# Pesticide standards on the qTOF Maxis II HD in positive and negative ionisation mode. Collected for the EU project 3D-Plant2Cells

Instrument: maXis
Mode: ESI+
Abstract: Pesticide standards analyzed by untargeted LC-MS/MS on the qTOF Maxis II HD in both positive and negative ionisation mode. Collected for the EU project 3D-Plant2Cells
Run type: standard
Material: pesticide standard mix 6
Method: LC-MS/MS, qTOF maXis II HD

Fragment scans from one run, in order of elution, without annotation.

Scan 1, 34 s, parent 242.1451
High [30-100%]:
158.0509, 186.0816, 200.0974, 242.1449
Mid [5-30%]:
85.0497, 91.0345, 96.0563, 107.0517, 116.0270, 138.0778, 159.0510, 187.0848, 201.1010
Low [0-5%]:
71.0629, 74.0014, 92.0635, 110.0463, 125.0716, 135.0013, 144.0579

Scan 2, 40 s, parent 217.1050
High [30-100%]:
217.1060
Mid [5-30%]:
88.9548, 97.0330, 98.9742, 125.0593, 129.0154, 194.9437
Low [0-5%]:
82.0171, 84.9588, 100.9956, 118.0908, 128.0114, 130.0126, 139.0980, 153.0913, 158.9177

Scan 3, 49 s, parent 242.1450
High [30-100%]:
158.0486, 186.0811, 200.0962, 242.1442
Mid [5-30%]:
74.0064, 85.0475, 91.0322, 96.0541, 110.0467, 116.0271, 187.0808
Low [0-5%]:
95.0141, 107.0506, 113.0811, 121.0706, 144.0611, 159.0503, 161.0584, 164.9840

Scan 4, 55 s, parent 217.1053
High [30-100%]:
217.1060
Mid [5-30%]:
88.9534, 100.9943, 105.0292, 125.0585, 128.0054, 129.0180, 149.0127, 158.9689, 167.0239, 194.9408
Low [0-5%]:
83.0489, 84.9581, 92.0504, 98.9777, 100.9377, 130.0161, 152.9511, 155.0596, 176.9304, 181.0322, 208.9349

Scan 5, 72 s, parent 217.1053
High [30-100%]:
217.1053
Mid [5-30%]:
84.9594, 97.0260, 97.0657, 125.0589, 128.0074, 194.9442
Low [0-5%]:
105.0465, 112.9929, 127.0224, 129.0159, 131.0033, 139.0521, 148.9911, 176.9319, 185.0151, 186.9316, 192.9713

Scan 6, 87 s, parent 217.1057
High [30-100%]:
217.1047
Mid [5-30%]:
84.9580, 100.9981, 125.0592, 131.0007, 149.0161
Low [0-5%]:
83.0500, 84.9368, 93.0189, 97.0295, 97.0674, 103.9550, 105.0470, 116.9876, 128.0085, 129.0106, 134.8823, 138.9941, 144.0004, 173.9854, 176.9854, 186.9306, 193.9477, 194.9416

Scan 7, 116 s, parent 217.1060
High [30-100%]:
217.1059
Mid [5-30%]:
102.9734, 125.0613, 128.0066
Low [0-5%]:
84.9596, 90.9456, 93.0489, 97.0291, 98.9742, 100.9954, 105.0473, 112.9905, 129.0172, 131.0046, 139.0247, 143.0465, 148.0619, 149.0112, 176.9297

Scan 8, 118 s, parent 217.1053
High [30-100%]:
217.1051
Mid [5-30%]:
125.0602
Low [0-5%]:
97.9896, 115.0401, 128.0065, 129.0149, 131.0008, 145.1044, 165.0576, 176.9338, 178.9921, 185.1421, 194.9437, 209.9458

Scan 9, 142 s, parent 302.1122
High [30-100%]:
109.0444, 123.0254
Mid [5-30%]:
70.0394, 95.0135, 124.0293, 233.0778, 302.1131
Low [0-5%]:
113.0399, 137.0397, 195.0594, 203.0637, 214.0579, 215.0687, 234.0819, 242.1158, 247.0863

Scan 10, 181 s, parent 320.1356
High [30-100%]:
127.0124
Mid [5-30%]:
70.0391, 128.0639, 151.0126, 156.0936, 165.0290, 177.0299, 191.0460, 193.0597, 233.0929, 251.1017
Low [0-5%]:
71.0417, 109.0659, 115.0538, 119.0828, 125.0143, 126.9847, 128.0159, 129.0665, 141.0609, 155.0623, 179.0443, 192.0510, 194.0622, 196.1264, 320.1341

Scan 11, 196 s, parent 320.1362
High [30-100%]:
70.0397, 127.0124
Mid [5-30%]:
156.0945, 165.0283, 177.0284, 191.0437, 193.0600, 320.1353
Low [0-5%]:
71.0382, 125.0154, 126.0192, 128.0162, 128.0625, 141.0709, 151.0139, 155.0615, 233.0912, 251.1018

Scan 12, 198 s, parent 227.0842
High [30-100%]:
139.0057, 186.0818
Mid [5-30%]:
75.0232, 85.0516, 94.0410, 96.0565, 99.0841, 100.0513, 105.0448, 113.0154, 116.0304, 129.0116, 141.0106, 142.0709, 144.0587, 158.0474, 167.0302, 170.1066, 171.1082, 185.1236, 186.0564
Low [0-5%]:
95.0472, 118.0515, 129.0842, 138.0784, 163.9435, 172.0904, 194.0831

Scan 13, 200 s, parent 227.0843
High [30-100%]:
139.0064, 141.0106
Mid [5-30%]:
75.0234, 99.0804, 105.0447, 113.0149, 129.0105, 140.0092, 142.0732, 169.0422, 171.1082, 186.0831
Low [0-5%]:
77.0387, 91.0292, 93.0330, 94.0379, 95.0490, 96.0541, 110.9988, 116.0289, 125.0135, 128.0811, 132.0587, 138.0765, 143.0746, 144.0609, 170.1031, 185.1231

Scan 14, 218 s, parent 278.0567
High [30-100%]:
178.9873, 200.0071, 205.9975
Mid [5-30%]:
73.0626, 144.0195, 151.0211, 160.9973, 165.0388, 179.9932, 183.9967, 185.0451, 220.0136, 248.0488
Low [0-5%]:
156.9981, 158.9744, 166.0618, 180.9856, 185.9940, 188.0076, 201.0110, 207.0044, 207.9969, 221.0202

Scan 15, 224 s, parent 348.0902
High [30-100%]:
162.9715, 163.9742, 280.0532
Mid [5-30%]:
164.9777, 176.9505, 177.9529, 180.9831
Low [0-5%]:
70.0401, 124.9992, 126.0018, 127.0047, 160.9759, 161.9769, 178.9557, 190.9664, 191.9659, 207.9963, 209.9796, 250.0477, 281.0560

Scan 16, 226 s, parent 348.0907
High [30-100%]:
162.9702, 163.9746, 280.0540
Mid [5-30%]:
70.0389, 127.0116, 176.9524, 180.9851, 207.9960, 250.0439, 281.0537
Low [0-5%]:
86.0977, 116.0657, 123.1187, 126.0158, 129.0693, 133.0998, 160.9765, 161.9730, 164.9785, 184.9990, 185.9951, 195.9580, 199.1654, 208.9993, 222.0133, 251.0109, 261.1251, 279.0591

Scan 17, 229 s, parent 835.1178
High [30-100%]:
428.0564, 429.0589, 430.0540
Mid [5-30%]:
431.0584, 432.0494

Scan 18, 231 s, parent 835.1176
High [30-100%]:
428.0559, 429.0593, 430.0535
Mid [5-30%]:
431.0570, 432.0513

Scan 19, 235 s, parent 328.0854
High [30-100%]:
70.0397, 158.9765
Mid [5-30%]:
121.0448, 159.9780, 160.9732, 172.9566
Low [0-5%]:
123.0011, 123.0289, 129.0443, 174.9489, 186.9718, 204.9835

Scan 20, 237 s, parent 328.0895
High [30-100%]:
70.0395, 158.9766
Mid [5-30%]:
121.0440, 159.9806, 160.9747
Low [0-5%]:
129.0454, 172.9570, 174.9551, 186.9741, 199.0075, 204.9819

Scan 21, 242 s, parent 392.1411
High [30-100%]:
165.0702, 263.0908, 392.1411
Mid [5-30%]:
169.0492, 173.0768, 179.0855, 181.0766, 185.0764, 187.0591, 217.0482, 227.0702, 235.0601, 239.0859, 241.1016, 245.0804, 246.0844, 259.0922, 261.1068, 264.0941, 313.0867, 323.1070, 341.1177
Low [0-5%]:
105.0450, 109.0444, 166.0736, 226.0789, 240.0929, 253.0697

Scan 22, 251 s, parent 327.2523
High [30-100%]:
327.2519
Mid [5-30%]:
158.9767
Low [0-5%]:
70.0387, 160.9736, 172.9569

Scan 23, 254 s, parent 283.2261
High [30-100%]:
158.9767, 283.2254
Mid [5-30%]:
70.0404, 123.0005, 172.9932
Low [0-5%]:
124.0089, 159.9787

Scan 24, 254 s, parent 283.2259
High [30-100%]:
158.9764
Mid [5-30%]:
70.0390, 172.9922, 283.2248
Low [0-5%]:
102.0450, 123.0015, 137.0163, 159.9797

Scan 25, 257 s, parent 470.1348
High [30-100%]:
374.0965, 470.1359
Mid [5-30%]:
165.0703, 183.0610, 231.0649, 249.0751, 278.0590, 375.0985
Low [0-5%]:
91.0547, 109.0450, 120.9933, 124.9687, 139.0053, 166.0744, 178.0782, 179.0859, 213.0543, 215.0370, 217.0495, 235.0595, 239.0872, 241.1016, 245.0787, 295.0435, 305.0637, 309.0586, 313.0539, 323.0737

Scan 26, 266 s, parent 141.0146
High [30-100%]:
74.0170, 93.0135, 113.0190
Mid [5-30%]:
77.0027, 94.0028, 121.9657, 131.0294

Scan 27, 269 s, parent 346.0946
High [30-100%]:
162.9722, 278.0579
Mid [5-30%]:
80.0498, 133.9342, 165.0434, 178.9852, 179.9904, 183.9919, 200.0072, 206.0014, 208.9716, 279.0582

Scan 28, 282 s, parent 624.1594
High [30-100%]:
528.1243
Mid [5-30%]:
220.0706, 374.0971, 432.0828, 529.1267, 530.1224, 624.1642
Low [0-5%]:
140.0643, 165.0701, 187.0587, 221.0730, 239.0881, 433.0847

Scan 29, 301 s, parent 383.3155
High [30-100%]:
383.3164
Low [0-5%]:
74.0311, 92.0513, 106.0868, 109.0104, 149.0572, 151.0311, 159.1171, 195.0442, 324.3387, 369.3008

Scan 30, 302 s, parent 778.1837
High [30-100%]:
220.0703, 374.0974, 682.1520, 683.1532
Mid [5-30%]:
165.0706, 251.0714, 360.0813, 372.1191, 373.1218, 375.0992, 681.1727, 684.1519
Low [0-5%]:
140.0650, 153.0537, 171.0634, 173.0438, 183.0613, 187.0592, 221.0716, 278.0587, 280.0749, 294.0901, 361.0842, 376.0983, 528.1260, 586.1090, 680.1693, 778.1857

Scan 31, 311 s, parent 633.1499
High [30-100%]:
633.1538
Low [0-5%]:
225.0427, 227.0392, 285.0408, 286.0123, 287.0061, 301.0584, 357.0643, 358.0667, 359.0624, 375.1001

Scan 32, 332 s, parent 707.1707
High [30-100%]:
707.1745
Low [0-5%]:
73.0474, 80.9495, 167.0528, 223.0688, 224.0668, 225.0522, 242.1026, 256.8163, 287.0097, 301.0579, 302.0552, 303.0512, 357.0732, 358.0728, 361.0310, 373.0960, 379.3124, 431.0930, 493.3127, 691.6139

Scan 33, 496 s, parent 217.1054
High [30-100%]:
217.1055
Mid [5-30%]:
116.9902, 125.0583, 167.0212, 194.9430
Low [0-5%]:
83.0472, 84.9601, 91.9533, 100.9985, 112.0296, 113.9513, 128.9666, 149.0084, 152.9330, 164.9796, 166.9449, 166.9650, 185.0263, 186.9269, 203.9057, 204.9538
